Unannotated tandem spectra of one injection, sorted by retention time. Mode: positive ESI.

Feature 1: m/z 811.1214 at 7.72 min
184.072 (13), 264.269 (22), 265.272 (26), 627.586 (11), 629.598 (10), 630.615 (100), 631.622 (20), 648.628 (81), 649.636 (21), 751.591 (10)

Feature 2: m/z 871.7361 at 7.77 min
184.073 (15), 813.688 (100), 871.740 (16)

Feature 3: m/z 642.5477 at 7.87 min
385.274 (21), 606.591 (4), 624.614 (100)

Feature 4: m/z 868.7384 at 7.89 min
59.063 (3), 184.073 (1), 264.269 (3), 612.608 (4), 630.619 (12), 648.631 (2), 792.673 (28), 810.685 (9), 865.965 (1), 868.734 (100)

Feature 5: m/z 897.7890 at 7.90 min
88.112 (4), 207.998 (6), 630.619 (23), 648.625 (6), 690.651 (4), 712.622 (7), 792.677 (57), 810.682 (28), 839.704 (5), 897.786 (100)

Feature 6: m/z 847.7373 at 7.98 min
661.610 (8), 662.618 (100), 668.650 (4), 685.658 (7), 789.664 (23), 830.702 (5)

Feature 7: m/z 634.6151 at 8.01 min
252.270 (4), 264.269 (17), 282.276 (2), 370.369 (1), 604.600 (7), 616.606 (19), 634.619 (100)

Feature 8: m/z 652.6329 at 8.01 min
264.269 (16), 353.270 (9), 355.285 (54), 379.286 (52), 381.302 (70), 407.318 (42), 547.472 (79), 575.505 (36), 616.609 (20), 634.626 (100)

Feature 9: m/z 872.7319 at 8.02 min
634.632 (4), 652.655 (7), 687.628 (100), 814.698 (8)

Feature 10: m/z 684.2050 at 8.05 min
147.066 (2), 207.032 (3), 221.085 (4), 266.999 (2), 281.050 (3), 341.018 (17), 355.070 (10), 400.989 (2), 429.090 (27), 684.207 (100)

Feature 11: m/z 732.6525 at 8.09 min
184.073 (25), 313.273 (100), 340.291 (18), 341.304 (38), 364.264 (33), 369.336 (84), 392.294 (17), 393.297 (10), 420.323 (57), 591.576 (71)

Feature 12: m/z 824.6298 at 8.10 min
264.269 (17), 278.284 (4), 626.625 (14), 644.636 (45), 662.646 (6), 806.689 (100)

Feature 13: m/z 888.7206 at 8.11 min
184.072 (12), 668.664 (5), 689.644 (6), 830.668 (100), 888.721 (93)

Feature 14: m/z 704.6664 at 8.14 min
59.062 (10), 184.071 (1), 313.275 (2), 563.540 (2), 610.596 (2), 628.577 (1), 628.622 (2), 646.586 (1), 646.628 (1), 704.667 (100)

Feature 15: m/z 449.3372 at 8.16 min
59.063 (40), 419.339 (6), 449.341 (100)

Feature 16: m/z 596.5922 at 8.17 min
284.295 (12), 312.334 (8), 337.274 (9), 561.520 (20), 561.551 (7), 578.589 (100), 579.514 (11)

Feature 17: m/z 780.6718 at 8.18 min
264.269 (11), 389.311 (1), 588.590 (1), 600.610 (6), 602.606 (1), 602.640 (1), 618.622 (4), 737.538 (4), 737.572 (2), 780.673 (100)

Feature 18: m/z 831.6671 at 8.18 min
184.074 (11), 264.269 (5), 265.273 (6), 631.624 (9), 632.629 (9), 633.632 (19), 649.633 (9), 650.640 (11), 651.641 (24), 813.695 (100)

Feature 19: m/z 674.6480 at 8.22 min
252.278 (7), 264.270 (21), 282.271 (3), 292.299 (5), 639.585 (3), 639.619 (4), 644.634 (11), 656.623 (16), 656.652 (3), 674.648 (100)

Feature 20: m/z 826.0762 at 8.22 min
262.251 (12), 263.259 (15), 644.646 (12), 645.636 (52), 646.645 (12), 664.650 (14), 664.671 (18), 807.691 (100), 808.642 (10), 808.690 (9)

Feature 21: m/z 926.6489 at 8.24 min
184.072 (2), 448.347 (12), 508.368 (21), 568.403 (2), 628.403 (2), 866.638 (12), 868.682 (28), 926.660 (100)

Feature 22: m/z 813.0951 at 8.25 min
264.268 (36), 265.272 (19), 614.623 (9), 630.618 (10), 631.624 (16), 632.631 (100), 633.637 (8), 634.635 (8), 650.646 (49), 794.683 (68)

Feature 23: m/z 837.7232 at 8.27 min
654.618 (53), 778.612 (100)

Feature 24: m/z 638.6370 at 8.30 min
266.284 (6), 284.295 (9), 337.274 (13), 339.289 (15), 341.306 (19), 354.373 (8), 602.629 (4), 603.537 (43), 620.636 (100)

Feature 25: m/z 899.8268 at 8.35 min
88.113 (6), 264.267 (9), 508.547 (6), 614.627 (9), 632.633 (32), 650.646 (10), 794.687 (100), 812.706 (49), 839.697 (14), 844.684 (16)

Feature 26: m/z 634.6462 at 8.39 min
262.255 (7), 264.268 (12), 265.272 (13), 266.273 (5), 354.408 (10), 355.412 (18), 356.414 (14), 616.603 (27), 617.429 (2), 634.641 (100)

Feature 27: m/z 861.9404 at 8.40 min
354.408 (100), 646.639 (11), 662.621 (11), 663.645 (5), 664.656 (18), 676.635 (50), 803.664 (8), 826.703 (71), 844.714 (46), 861.952 (35)

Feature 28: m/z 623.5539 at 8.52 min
264.269 (21), 265.271 (15), 283.285 (4), 339.289 (15), 340.293 (17), 587.590 (8), 605.606 (100)

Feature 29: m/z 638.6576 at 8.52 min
59.062 (9), 339.289 (12), 341.299 (15), 523.475 (8), 580.610 (13), 602.573 (11), 603.536 (36), 603.557 (9), 620.622 (15), 638.652 (100)

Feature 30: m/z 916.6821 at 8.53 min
184.074 (1), 634.650 (1), 652.658 (1), 711.616 (1), 733.608 (8), 814.712 (2), 834.676 (1), 857.602 (11), 858.695 (11), 916.676 (100)

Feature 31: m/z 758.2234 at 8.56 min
184.072 (2), 221.084 (3), 281.050 (14), 326.964 (2), 341.020 (7), 355.068 (4), 415.035 (5), 429.088 (8), 503.107 (11), 758.222 (100)

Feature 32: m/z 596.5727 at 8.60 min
523.562 (5), 538.519 (100), 579.572 (5)

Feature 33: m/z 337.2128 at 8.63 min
59.062 (100), 337.215 (52)

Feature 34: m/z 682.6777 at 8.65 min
496.284 (6), 497.268 (7), 552.348 (5), 553.336 (14), 577.517 (6), 608.392 (8), 609.392 (27), 664.661 (10), 665.460 (100), 682.685 (49)

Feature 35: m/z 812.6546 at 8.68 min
264.269 (9), 390.277 (6), 392.292 (6), 421.369 (13), 423.385 (14), 614.630 (5), 632.632 (18), 671.634 (9), 794.686 (41), 812.660 (100)

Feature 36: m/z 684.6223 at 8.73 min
385.319 (4), 410.329 (9), 412.349 (9), 439.370 (3), 467.414 (4), 523.463 (5), 551.495 (15), 579.533 (5), 667.449 (4), 684.616 (100)

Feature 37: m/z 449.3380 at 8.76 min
59.063 (52), 449.339 (100)

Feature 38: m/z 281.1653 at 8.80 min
122.030 (4), 123.036 (4), 149.023 (52), 150.027 (81), 151.028 (100), 205.089 (5), 206.092 (9), 207.092 (16), 281.167 (22)

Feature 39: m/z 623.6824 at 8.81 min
88.113 (13), 536.578 (100), 623.681 (44)

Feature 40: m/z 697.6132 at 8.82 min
59.063 (7), 284.293 (13), 577.517 (5), 577.548 (7), 661.658 (11), 679.678 (100), 679.722 (10), 680.438 (7)

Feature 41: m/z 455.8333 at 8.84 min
321.211 (100), 354.408 (10), 407.330 (8), 455.837 (54)

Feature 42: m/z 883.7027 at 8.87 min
184.073 (10), 711.621 (5), 835.620 (9), 872.711 (100), 873.719 (8), 883.702 (27)

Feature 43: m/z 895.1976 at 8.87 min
146.981 (9), 689.643 (25), 690.656 (7), 711.627 (82), 712.629 (28), 835.619 (100), 836.619 (44), 895.197 (36)

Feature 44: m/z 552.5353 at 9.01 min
264.267 (1), 285.298 (1), 336.366 (2), 352.396 (1), 394.402 (3), 422.401 (3), 440.408 (18), 476.245 (1), 534.521 (1), 552.539 (100)

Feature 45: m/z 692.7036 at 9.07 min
59.062 (5), 301.142 (26), 302.140 (14), 413.267 (49), 413.461 (11), 414.268 (57), 414.456 (15), 577.518 (100), 692.706 (74)

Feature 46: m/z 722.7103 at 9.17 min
423.347 (83), 425.368 (58), 437.360 (34), 451.381 (34), 549.487 (100), 603.543 (61), 607.572 (34), 617.557 (33), 705.498 (47), 722.712 (53)

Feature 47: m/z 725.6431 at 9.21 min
59.064 (5), 335.122 (7), 521.466 (3), 553.334 (5), 554.514 (3), 627.516 (3), 665.457 (20), 665.476 (7), 666.502 (3), 725.649 (100)

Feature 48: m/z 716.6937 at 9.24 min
59.063 (19), 432.318 (1), 601.519 (1), 606.567 (1), 628.527 (1), 640.612 (1), 699.594 (5), 714.279 (1), 714.418 (1), 716.692 (100)

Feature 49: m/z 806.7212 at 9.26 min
88.112 (24), 184.072 (46), 343.264 (11), 547.484 (16), 549.487 (43), 575.504 (70), 603.542 (11), 691.667 (13), 702.609 (100), 747.530 (10)

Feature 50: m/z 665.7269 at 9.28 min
102.128 (26), 496.273 (8), 497.264 (7), 497.281 (5), 553.341 (12), 564.612 (100), 578.617 (6), 609.396 (13), 648.532 (5), 665.729 (49)

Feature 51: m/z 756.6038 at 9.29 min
337.242 (12), 478.530 (2), 478.547 (3), 576.591 (1), 696.591 (18), 697.448 (2), 738.617 (3), 739.628 (2), 741.620 (2), 756.612 (100)

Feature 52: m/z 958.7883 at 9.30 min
184.073 (6), 301.141 (8), 680.621 (30), 900.744 (100)

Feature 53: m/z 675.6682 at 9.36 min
360.353 (15), 640.630 (100), 675.669 (13)

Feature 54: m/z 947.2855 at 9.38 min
59.063 (4), 382.446 (4), 894.685 (4), 947.298 (100)

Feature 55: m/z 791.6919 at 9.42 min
605.551 (9), 606.558 (100), 791.693 (34)

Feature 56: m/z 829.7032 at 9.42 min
59.063 (3), 184.076 (6), 631.616 (7), 649.633 (10), 688.618 (4), 742.478 (8), 769.467 (6), 796.635 (8), 811.686 (18), 829.701 (100)

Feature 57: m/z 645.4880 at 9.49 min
109.100 (1), 123.113 (1), 163.147 (1), 197.082 (13), 261.108 (2), 367.330 (2), 395.357 (3), 480.555 (1), 482.559 (2), 645.493 (100)

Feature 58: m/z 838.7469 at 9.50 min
493.423 (7), 523.478 (7), 551.506 (52), 565.485 (100), 655.598 (6), 761.516 (11), 773.534 (9), 779.609 (16), 791.540 (13), 821.724 (7)

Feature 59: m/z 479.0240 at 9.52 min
88.113 (100), 89.114 (7), 89.120 (5)

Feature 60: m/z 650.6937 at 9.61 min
59.063 (13), 592.641 (94), 650.694 (100)

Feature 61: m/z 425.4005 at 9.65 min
95.084 (1), 97.099 (1), 123.114 (1), 283.315 (2), 300.324 (9), 301.331 (19), 425.400 (100)

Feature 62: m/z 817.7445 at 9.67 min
519.440 (41), 520.445 (68), 521.457 (29), 522.459 (53), 545.457 (52), 546.460 (100), 572.475 (50), 574.491 (70), 576.504 (33), 800.685 (60)

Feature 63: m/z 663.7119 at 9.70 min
88.114 (8), 383.141 (10), 439.206 (23), 495.266 (78), 551.326 (84), 576.608 (100), 607.389 (96), 663.713 (48)

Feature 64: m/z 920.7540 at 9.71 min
575.494 (16), 577.525 (11), 601.510 (36), 603.535 (100), 605.547 (37), 620.533 (27), 621.523 (13), 631.565 (11), 885.788 (51), 903.798 (26)

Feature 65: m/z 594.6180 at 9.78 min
282.316 (2), 310.349 (2), 338.378 (3), 548.615 (40), 576.607 (19), 594.622 (100)

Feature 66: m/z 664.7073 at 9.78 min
440.211 (10), 495.270 (16), 496.272 (37), 551.332 (10), 552.333 (36), 606.655 (72), 608.397 (43), 629.669 (12), 646.620 (9), 664.705 (100)

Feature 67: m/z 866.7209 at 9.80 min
521.457 (14), 551.501 (7), 565.480 (4), 575.500 (5), 579.537 (4), 593.514 (12), 621.500 (3), 798.674 (3), 849.718 (4), 866.730 (100)

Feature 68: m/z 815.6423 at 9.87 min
184.071 (100), 653.669 (5), 797.684 (8), 813.111 (5), 815.638 (61)

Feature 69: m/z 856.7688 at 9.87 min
557.458 (41), 559.474 (90), 561.490 (72), 571.474 (38), 573.487 (16), 585.491 (48), 597.489 (28), 599.503 (21), 601.518 (100), 839.714 (61)

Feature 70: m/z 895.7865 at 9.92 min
573.488 (60), 574.493 (100), 576.507 (14), 596.477 (7), 597.485 (17), 598.496 (31), 600.510 (11), 623.507 (16), 624.510 (35), 878.737 (53)

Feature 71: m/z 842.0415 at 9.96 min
184.073 (77), 508.593 (78), 509.576 (100), 521.456 (18), 599.501 (19)

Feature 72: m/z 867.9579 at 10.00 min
508.592 (34), 509.583 (58), 523.475 (100), 552.500 (34), 563.792 (45), 564.802 (41), 565.841 (41), 623.496 (54), 662.631 (28), 850.729 (88)

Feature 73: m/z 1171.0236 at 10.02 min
508.583 (100), 1171.036 (67)

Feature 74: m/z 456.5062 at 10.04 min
300.330 (33), 301.329 (100), 302.332 (94), 358.399 (7), 456.506 (93)

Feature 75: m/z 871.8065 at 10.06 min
550.493 (44), 572.474 (30), 573.489 (46), 574.493 (85), 575.504 (39), 576.508 (78), 598.493 (69), 599.504 (34), 600.508 (63), 854.735 (100)

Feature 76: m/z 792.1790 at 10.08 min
264.260 (20), 521.462 (50), 547.488 (28), 549.486 (21), 605.542 (11), 606.564 (54), 607.539 (11), 607.568 (25), 651.538 (45), 704.760 (100)

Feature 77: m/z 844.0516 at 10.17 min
184.071 (60), 545.466 (21), 547.469 (38), 564.641 (28), 573.483 (100), 579.563 (14), 659.591 (15), 659.614 (42), 827.724 (34), 829.711 (17)

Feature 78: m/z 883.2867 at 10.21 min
578.824 (17), 579.821 (19), 580.824 (15), 600.508 (15), 601.517 (8), 610.871 (9), 611.876 (13), 611.899 (6), 864.762 (8), 883.280 (100)

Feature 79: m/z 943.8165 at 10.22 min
88.113 (100), 89.071 (5), 89.116 (11), 663.443 (4), 856.734 (5)

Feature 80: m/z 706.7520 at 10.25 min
59.062 (6), 184.075 (4), 591.544 (3), 633.661 (2), 648.710 (37), 689.699 (3), 689.731 (6), 706.753 (100)

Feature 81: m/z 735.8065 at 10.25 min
88.113 (9), 648.703 (100), 735.806 (55)

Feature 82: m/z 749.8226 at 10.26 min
102.127 (24), 648.702 (100), 662.732 (7), 732.786 (4), 749.827 (90)

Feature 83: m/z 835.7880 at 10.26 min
536.477 (35), 538.492 (42), 549.491 (23), 550.493 (45), 561.490 (48), 562.492 (100), 563.503 (31), 564.507 (61), 575.504 (33), 576.509 (70)

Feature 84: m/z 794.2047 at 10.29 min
132.139 (27), 264.265 (71), 521.448 (100), 521.467 (77), 523.464 (59), 523.484 (46), 549.491 (70), 549.506 (43), 614.629 (21), 653.554 (22)

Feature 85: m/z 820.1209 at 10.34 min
184.070 (31), 521.453 (37), 547.476 (15), 547.492 (23), 548.475 (35), 549.472 (35), 549.498 (100), 575.491 (21), 575.514 (41), 732.812 (47)

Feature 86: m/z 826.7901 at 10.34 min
525.478 (15), 526.480 (13), 550.486 (22), 551.494 (77), 552.498 (100), 553.503 (73), 554.512 (29), 555.518 (21), 580.528 (20), 581.533 (16)

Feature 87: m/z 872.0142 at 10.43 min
184.073 (100), 551.510 (61), 573.483 (84), 574.497 (38), 575.502 (59), 593.645 (41), 599.508 (39), 600.500 (41), 601.525 (55), 855.755 (44)

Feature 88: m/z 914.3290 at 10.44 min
608.861 (6), 609.867 (48), 610.875 (54), 611.881 (43), 612.886 (27), 613.892 (11), 914.329 (100)

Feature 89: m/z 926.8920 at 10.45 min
536.614 (37), 599.504 (49), 601.519 (55), 603.534 (38), 627.535 (100), 629.551 (94), 631.567 (11), 891.783 (10), 909.794 (71)

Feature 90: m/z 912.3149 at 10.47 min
591.532 (1), 606.847 (1), 607.854 (20), 608.860 (24), 609.868 (21), 610.873 (16), 611.879 (12), 612.884 (7), 613.892 (3), 912.319 (100)

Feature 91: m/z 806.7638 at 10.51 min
184.073 (52), 507.477 (34), 509.494 (100), 533.496 (14), 535.512 (85), 547.466 (58), 561.527 (72), 691.634 (14), 691.671 (24), 789.738 (25)

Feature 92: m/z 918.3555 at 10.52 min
612.887 (11), 613.893 (88), 614.897 (10), 918.355 (100)

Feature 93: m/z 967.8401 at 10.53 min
59.063 (3), 856.715 (2), 881.753 (2), 882.758 (24), 907.686 (2), 907.751 (2), 907.803 (2), 909.783 (2), 967.853 (100)

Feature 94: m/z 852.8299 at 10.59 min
550.490 (7), 551.502 (19), 552.508 (42), 553.511 (43), 577.520 (26), 578.523 (88), 579.526 (100), 581.540 (5)

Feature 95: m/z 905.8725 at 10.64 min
602.525 (9), 603.531 (29), 604.539 (66), 605.544 (100), 606.547 (86), 607.558 (17), 608.561 (13), 631.561 (4), 632.561 (5), 888.807 (14)

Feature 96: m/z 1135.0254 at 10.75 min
264.268 (5), 632.631 (12), 1117.014 (100), 1135.028 (79)

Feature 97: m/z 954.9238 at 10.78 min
564.646 (100), 605.554 (4), 627.535 (5), 631.567 (5), 633.582 (16), 653.552 (7), 655.570 (8), 937.826 (11)

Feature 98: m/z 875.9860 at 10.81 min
575.504 (45), 576.506 (100), 577.522 (34), 578.524 (40), 601.522 (21), 602.526 (41), 603.534 (24), 604.537 (38), 690.650 (76), 858.765 (14)

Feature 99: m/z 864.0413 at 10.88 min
563.541 (53), 564.544 (100), 577.515 (10), 578.522 (19), 589.554 (33), 590.559 (79), 592.571 (6), 604.538 (10), 846.795 (25)

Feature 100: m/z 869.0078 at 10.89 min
579.536 (48), 580.539 (96), 581.542 (100)

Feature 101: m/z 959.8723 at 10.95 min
603.533 (4), 604.541 (6), 631.570 (7), 632.572 (13), 659.600 (8), 660.606 (19), 872.716 (1), 942.860 (3), 959.885 (100)

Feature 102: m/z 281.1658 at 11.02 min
121.027 (4), 122.032 (4), 149.023 (49), 150.027 (85), 151.028 (100), 206.088 (10), 207.091 (20), 281.167 (26)

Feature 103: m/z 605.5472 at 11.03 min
121.097 (1), 265.254 (1), 284.335 (1), 338.378 (1), 590.810 (2), 592.677 (11), 595.817 (1), 603.622 (1), 605.550 (100)

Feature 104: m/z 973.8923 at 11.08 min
603.517 (2), 603.545 (3), 604.544 (7), 645.591 (2), 646.578 (2), 659.608 (3), 673.615 (10), 674.618 (19), 702.644 (2), 973.902 (100)

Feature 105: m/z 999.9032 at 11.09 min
59.062 (100), 593.686 (34), 939.809 (28), 981.952 (44)

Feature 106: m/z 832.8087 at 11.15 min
533.531 (17), 535.547 (40), 559.543 (28), 561.561 (20), 647.597 (5), 691.652 (2), 717.681 (2), 774.844 (2), 815.845 (2), 832.817 (100)

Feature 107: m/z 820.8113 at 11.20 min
521.461 (7), 521.531 (21), 523.477 (5), 547.475 (14), 547.548 (50), 549.489 (26), 549.561 (36), 575.502 (11), 575.578 (12), 820.814 (100)

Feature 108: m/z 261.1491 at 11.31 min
98.975 (100), 99.981 (30), 140.003 (21), 160.007 (30), 242.978 (37)

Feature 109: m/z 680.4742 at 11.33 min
495.266 (14), 551.330 (17), 607.395 (25), 663.449 (100), 680.478 (20)

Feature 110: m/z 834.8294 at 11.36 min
535.548 (48), 561.562 (65), 563.576 (10), 589.589 (5), 747.491 (10), 817.813 (3), 834.833 (100)

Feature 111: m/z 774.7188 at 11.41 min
184.072 (8), 203.180 (4), 257.229 (4), 313.275 (4), 339.297 (13), 369.353 (100), 633.578 (7), 659.605 (11), 731.494 (6), 774.719 (72)

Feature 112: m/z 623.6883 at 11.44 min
300.327 (100), 301.329 (92)

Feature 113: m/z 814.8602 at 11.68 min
184.073 (100), 185.079 (17), 536.624 (26), 607.559 (12), 629.532 (22), 629.568 (13), 634.640 (26), 652.671 (25), 786.883 (16), 796.677 (37)

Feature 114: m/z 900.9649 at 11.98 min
184.073 (5), 601.521 (95), 603.536 (47), 715.663 (8), 842.908 (100), 883.779 (14), 900.963 (73)

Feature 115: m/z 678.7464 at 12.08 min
356.389 (100), 678.750 (71)

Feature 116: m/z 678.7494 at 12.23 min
356.389 (83), 661.453 (5), 678.754 (100)

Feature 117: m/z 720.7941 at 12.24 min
272.294 (14), 300.326 (6), 338.380 (1), 340.395 (1), 356.392 (2), 579.536 (7), 605.548 (26), 720.798 (100)

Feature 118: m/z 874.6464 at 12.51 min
575.503 (13), 577.522 (6), 601.520 (7), 603.536 (4), 689.645 (100), 874.655 (76)

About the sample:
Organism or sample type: Mus musculus
Study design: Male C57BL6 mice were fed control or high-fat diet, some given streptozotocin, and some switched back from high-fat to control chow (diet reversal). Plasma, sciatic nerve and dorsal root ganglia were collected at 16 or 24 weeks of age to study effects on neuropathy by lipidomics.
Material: dorsal root ganglia
Strain: C57BL/6
Treatment: control diet
Time: 16 weeks of age
Title: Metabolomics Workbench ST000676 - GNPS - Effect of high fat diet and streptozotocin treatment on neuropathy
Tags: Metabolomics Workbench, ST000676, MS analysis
